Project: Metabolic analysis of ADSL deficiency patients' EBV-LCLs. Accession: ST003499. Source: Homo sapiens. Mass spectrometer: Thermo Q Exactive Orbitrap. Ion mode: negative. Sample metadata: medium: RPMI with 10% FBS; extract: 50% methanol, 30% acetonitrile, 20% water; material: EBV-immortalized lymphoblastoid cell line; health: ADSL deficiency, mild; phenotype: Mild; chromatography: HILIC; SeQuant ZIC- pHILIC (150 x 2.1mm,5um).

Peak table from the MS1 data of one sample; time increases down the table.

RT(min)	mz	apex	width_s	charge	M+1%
8.31	78.919	2.6e5	86	-	-
8.31	391.572	4.9e4	8	-	-
8.33	96.978	3.5e5	24	-	-
8.33	155.947	7.0e4	41	-	-
8.35	117.929	6.3e4	47	-	-
8.37	173.082	1.6e5	37	-	-
8.37	277.145	6.0e4	115	-	-
8.41	142.051	1.8e5	6	-	-
8.41	237.092	5.6e4	5	-	-
8.44	168.050	1.9e5	202	-	-
8.44	262.908	5.4e4	46	-	-
8.46	129.092	6.8e5	70	-	-
8.46	76.970	3.8e5	19	-	-
8.46	400.869	1.2e5	52	-	-
8.48	228.932	5.4e5	103	-	-
8.48	162.960	5.4e5	118	-	-
8.48	85.030	4.0e5	37	-	-
8.48	294.904	2.1e5	94	-	-
8.48	206.950	1.3e5	124	-	-
8.48	312.915	1.2e5	61	-	-
8.48	114.936	8.3e4	11	-	-
8.48	219.209	5.9e4	17	-	-
8.48	371.066	5.4e4	18	-	-
8.48	139.076	5.3e4	80	-	-
8.48	256.086	5.1e4	36	-	-
8.50	272.883	1.3e5	96	-	-
8.50	312.012	1.2e5	89	-	-
8.50	377.983	9.2e4	85	-	-
8.50	337.907	5.7e4	86	-	-
8.50	156.955	5.5e4	23	-	-
8.50	192.911	4.7e4	81	-	-
8.52	334.897	2.0e5	84	-	-
8.52	224.763	1.4e5	50	-	-
8.52	290.030	7.3e4	99	-	-
8.54	188.939	2.6e5	124	-	-
8.56	194.906	6.6e5	118	-	-
8.56	73.030	4.6e5	44	-	-
8.56	80.917	3.0e5	27	-	-
8.56	178.072	1.4e5	22	-	-
8.56	191.020	6.7e4	22	-	-
8.56	244.906	6.3e4	29	-	-
8.56	204.913	5.4e4	50	-	-
8.56	207.087	5.1e4	52	-	-
8.58	105.936	4.6e5	86	-	-
8.58	178.815	3.9e5	89	-	-
8.58	125.900	3.3e5	15	-	-
8.58	174.955	2.7e5	99	-	-
8.58	142.051	2.0e5	24	-	-
8.58	206.047	1.8e5	132	-	-
8.58	254.882	1.6e5	86	-	-
8.58	252.884	1.5e5	88	-	-
8.58	114.936	8.6e4	13	-	-
8.61	160.949	5.4e4	11	-	-
8.61	272.019	4.8e4	43	-	-
8.63	235.954	2.3e5	93	-	-
8.63	99.020	5.8e4	79	-	-
8.63	224.916	4.9e4	28	-	-
8.65	76.970	3.4e5	8	-	-
8.65	146.966	1.9e5	90	-	-
8.65	233.924	9.4e4	86	-	-
8.65	141.056	8.6e4	124	-	-
8.65	204.099	8.0e4	17	-	-
8.65	310.902	7.5e4	71	-	-
8.65	381.204	7.4e4	32	-	-
8.67	176.817	2.7e5	53	-	-
8.67	222.765	1.8e5	41	-	-
8.67	310.878	6.0e4	42	-	-
8.67	417.976	4.7e4	37	-	-
8.69	268.925	1.1e5	39	-	-
8.69	319.004	6.4e4	23	-	-
8.69	280.029	5.6e4	18	-	-
8.69	328.880	4.9e4	34	-	-
8.69	241.108	4.9e4	34	-	-
8.69	332.860	4.8e4	45	-	-
8.71	180.813	1.8e5	88	-	-
8.71	313.931	1.1e5	85	-	-
8.71	131.046	9.2e4	19	-	-
8.71	134.973	7.7e4	115	-	-
8.71	219.143	5.1e4	22	-	-
8.71	182.810	5.0e4	52	-	-
8.71	94.971	5.0e4	18	-	-
8.73	321.002	6.7e4	24	-	-
8.75	220.083	4.8e4	67	-	-
8.77	154.947	5.6e5	100	-	-
8.77	96.977	3.4e5	10	-	-
8.77	125.900	2.6e5	14	-	-
8.77	239.077	9.2e4	20	-	-
8.77	220.767	8.4e4	47	-	-
8.77	222.915	6.5e4	48	-	-
8.77	221.067	4.9e4	33	-	-
8.80	232.925	6.0e5	91	-	-
8.80	173.957	4.2e5	98	1	16
8.80	76.970	3.7e5	17	-	-
8.80	101.024	3.3e5	39	-	-
8.80	78.919	2.8e5	46	-	-
8.82	122.968	1.7e5	130	-	-
8.82	142.917	1.6e5	103	-	-
8.82	156.943	1.0e5	71	-	-
8.82	260.980	8.5e4	27	-	-
8.82	275.054	6.7e4	28	-	-
8.84	302.073	1.5e5	24	-	-
8.84	140.978	1.2e5	129	-	-
8.84	272.922	6.5e4	86	-	-
8.84	234.922	6.2e4	10	-	-
8.84	219.088	5.7e4	35	-	-
8.86	211.001	1.6e5	17	-	-
8.86	140.919	1.6e5	96	-	-
8.86	215.033	9.2e4	13	-	-
8.86	207.830	7.3e4	23	-	-
8.88	242.052	9.1e4	28	-	-
8.97	203.029	1.3e5	8	-	-
8.97	358.137	7.4e4	8	-	-
8.97	202.033	7.1e4	14	-	-
8.97	94.977	6.7e4	18	-	-
8.97	180.025	5.1e4	9	-	-
8.99	298.115	3.7e5	11	1	11
8.99	125.900	2.7e5	11	-	-
8.99	259.091	2.1e5	8	-	-
8.99	158.043	1.6e5	9	-	-
8.99	383.115	8.8e4	15	-	-
8.99	369.994	8.7e4	13	-	-
8.99	293.016	7.3e4	13	-	-
8.99	245.997	6.7e4	11	-	-
8.99	125.061	6.0e4	142	-	-
8.99	375.929	5.9e4	9	-	-
8.99	140.035	5.7e4	8	-	-
8.99	351.962	5.5e4	4	-	-
9.01	74.025	1.2e5	9	-	-
9.01	72.009	9.3e4	16	-	-
9.01	294.013	5.5e4	13	-	-
9.03	265.048	2.8e5	10	-	-
9.03	258.982	8.3e4	27	-	-
9.03	283.079	6.7e4	69	-	-
9.03	330.171	4.9e4	10	-	-
9.05	85.030	3.5e5	16	-	-
9.05	378.098	2.3e5	19	-	-
9.05	335.936	1.0e5	10	-	-
9.05	381.204	7.2e4	14	-	-
9.05	219.209	6.8e4	15	-	-
9.07	364.093	1.9e5	13	-	-
9.07	290.088	1.5e5	14	-	-
9.07	416.961	7.0e4	11	-	-
9.07	266.741	6.0e4	102	-	-
9.07	160.849	5.9e4	40	-	-
9.07	253.145	5.8e4	29	-	-
9.07	167.071	5.6e4	11	-	-
9.07	173.118	5.5e4	23	-	-
9.09	124.002	3.0e5	15	-	-
9.09	376.969	1.8e5	10	-	-
9.09	79.957	1.6e5	4	-	-
9.11	176.056	1.1e5	31	-	-
9.11	315.058	7.2e4	9	-	-
9.11	210.114	4.7e4	31	-	-
9.13	96.970	7.0e5	15	-	-
9.13	126.012	4.4e5	6	1	13
9.13	308.099	3.0e5	16	-	-
9.13	247.982	1.6e5	30	-	-
9.13	146.046	1.3e5	21	-	-
9.13	127.006	5.9e4	5	-	-
9.15	229.972	1.3e5	30	-	-
9.15	523.965	7.3e4	11	-	-
9.15	283.155	7.2e4	9	-	-
9.15	255.124	5.7e4	20	-	-
9.15	453.928	5.3e4	16	-	-
9.18	105.936	5.1e5	10	-	-
9.18	125.900	3.3e5	6	-	-
9.18	79.956	1.6e5	14	-	-
9.18	124.000	1.2e5	26	-	-
9.18	305.045	9.8e4	28	-	-
9.18	313.051	8.1e4	29	-	-
9.18	311.114	5.3e4	44	-	-
9.20	124.011	5.5e5	18	-	-
9.20	73.030	4.4e5	6	-	-
9.20	79.957	3.7e5	7	-	-
9.20	124.021	3.2e5	6	-	-
9.20	123.993	3.2e5	11	-	-
9.20	124.018	1.7e5	13	-	-
9.20	242.104	1.5e5	103	-	-
9.20	396.019	1.0e5	14	-	-
9.20	123.968	1.0e5	11	-	-
9.20	123.997	9.9e4	18	-	-
9.20	124.016	9.2e4	18	-	-
9.20	690.013	6.7e4	13	-	-
9.20	329.103	6.5e4	18	-	-
9.20	151.076	5.1e4	16	-	-
9.22	207.990	3.8e5	20	-	-
9.22	668.031	9.9e4	11	-	-
9.22	187.098	9.2e4	25	-	-
9.22	286.978	7.1e4	8	-	-
9.22	306.087	6.4e4	20	-	-
9.22	379.102	4.8e4	21	-	-
9.24	335.096	3.0e5	21	1	24
9.24	125.900	3.0e5	6	-	-
9.24	499.052	2.2e5	11	-	-
9.24	334.082	1.7e5	19	-	-
9.24	219.185	1.2e5	53	-	-
9.24	646.049	9.5e4	14	-	-
9.24	793.046	8.4e4	9	-	-
9.24	624.067	8.1e4	9	-	-
9.24	111.947	7.0e4	11	-	-
